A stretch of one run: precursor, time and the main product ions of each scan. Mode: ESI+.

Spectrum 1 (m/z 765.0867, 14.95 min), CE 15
110.072 24
120.083 15
129.103 29
136.073 13
136.079 9
522.295 9
564.251 10
594.100 13
612.385 15
671.780 13
697.666 10
698.124 9
707.867 12
711.782 14
715.384 10
719.174 9
729.999 10
736.757 18
745.387 9
746.232 11
746.390 10
748.167 10
755.199 11
756.390 9
761.370 9
762.417 18
763.074 10
765.090 100

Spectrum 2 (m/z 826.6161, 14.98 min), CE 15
101.071 36
120.080 100
129.103 92
162.076 61
201.122 36
231.139 41
287.878 40
498.136 40
576.974 35
695.387 61
703.707 56
737.801 35
742.213 44
746.542 42
773.946 35
779.262 52
787.655 45
788.538 45
790.463 83
796.682 53
800.179 51
801.371 45
807.244 51
811.855 36
815.006 40
820.355 37
823.215 50
825.011 78

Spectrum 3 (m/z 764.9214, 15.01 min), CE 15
113.089 22
119.042 24
129.103 22
132.094 31
140.895 24
158.085 45
179.836 22
199.109 19
222.161 41
227.904 23
314.720 21
316.738 24
359.714 19
475.831 21
525.168 19
677.056 17
705.794 30
717.322 18
718.394 40
725.188 23
732.351 34
744.204 18
744.871 18
745.241 30
750.847 21
759.039 18
760.961 21
764.925 100

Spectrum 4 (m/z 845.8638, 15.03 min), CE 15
120.081 69
129.102 100
629.962 43
708.087 62
728.947 80
732.352 46
742.569 46
759.628 46
766.415 55
767.062 65
786.388 68
798.756 47
800.238 48
802.696 48
803.297 49
803.311 52
805.431 63
812.082 53
817.094 44
829.256 58
829.572 64
832.402 47
832.654 70
833.584 57
837.774 56
843.353 48
844.077 47
844.130 47

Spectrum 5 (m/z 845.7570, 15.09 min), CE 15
129.009 51
129.102 59
158.858 38
168.942 37
187.146 39
213.864 70
214.056 45
230.972 54
292.282 50
296.033 47
330.962 44
770.001 42
792.689 38
803.034 49
803.319 100
807.490 41
813.623 37
817.306 65
819.263 39
821.667 46
833.498 55
833.985 67
836.544 47
836.777 54
837.456 66
840.072 39
842.056 86
843.505 39

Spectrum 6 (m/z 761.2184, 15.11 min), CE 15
147.067 56
149.065 14
207.029 14
207.037 16
208.030 13
221.084 38
222.085 15
223.080 15
281.046 47
281.054 43
282.046 24
282.054 56
283.043 27
283.050 100
284.047 23
341.018 49
343.014 53
343.021 16
344.018 18
356.074 20
357.065 22
365.692 17
417.036 20
431.087 15
505.108 13
637.411 20
745.223 18
757.664 12

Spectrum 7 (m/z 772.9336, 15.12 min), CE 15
120.082 98
129.102 100
130.051 39
167.081 41
175.118 43
187.145 53
193.117 42
195.184 81
208.806 55
226.121 42
244.132 39
406.726 42
573.765 42
654.359 77
680.960 52
703.662 50
708.387 51
722.507 47
730.639 74
732.653 40
745.898 39
746.054 41
764.386 52
764.557 57
768.452 43
770.595 88
770.958 48
771.130 63

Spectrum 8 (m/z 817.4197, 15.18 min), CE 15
129.101 53
224.846 66
556.610 50
600.308 43
656.700 62
720.401 89
720.586 46
728.654 40
755.425 100
757.390 44
760.352 42
760.391 44
766.200 51
767.157 59
767.793 55
769.800 80
774.837 79
782.428 40
785.555 58
786.406 57
788.745 57
799.771 53
804.188 51
807.006 55
808.085 54
808.414 39
808.520 60
813.406 45

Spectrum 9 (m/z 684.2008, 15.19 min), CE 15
147.067 25
149.043 4
207.033 38
208.034 7
221.085 38
222.082 6
222.088 4
223.079 4
223.086 3
266.998 31
268.996 4
281.050 21
282.052 8
285.946 4
324.982 7
324.990 11
341.018 100
342.019 35
343.017 19
355.070 33
356.075 9
359.030 3
400.986 14
401.983 5
429.089 43
430.088 16
431.083 15
684.196 5

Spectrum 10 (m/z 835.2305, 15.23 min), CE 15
147.067 29
171.852 19
181.951 12
207.032 16
209.031 13
221.085 100
222.088 34
223.082 30
267.000 46
267.998 17
268.997 23
281.052 74
282.045 15
282.054 48
283.048 34
341.019 40
343.016 40
355.071 93
356.065 30
356.073 52
357.066 99
358.064 12
358.071 12
403.979 13
417.036 19
780.103 19
835.223 16
835.242 19

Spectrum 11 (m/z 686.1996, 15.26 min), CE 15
147.069 38
149.044 15
197.914 14
207.033 54
208.034 19
209.029 21
221.083 45
221.089 36
222.089 20
223.084 16
266.997 26
268.996 30
281.052 23
282.048 17
324.989 18
341.016 100
342.022 60
343.011 33
343.016 72
355.069 40
356.068 19
356.076 28
357.063 24
357.073 18
402.988 14
429.088 22
430.093 38
431.085 46

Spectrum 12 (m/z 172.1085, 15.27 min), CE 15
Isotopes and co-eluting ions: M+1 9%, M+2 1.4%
103.054 52
104.065 63
109.078 65
117.052 100
125.088 71
138.955 48
144.084 84
147.023 45
149.108 77

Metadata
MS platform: Waters SYNAPT G2-S
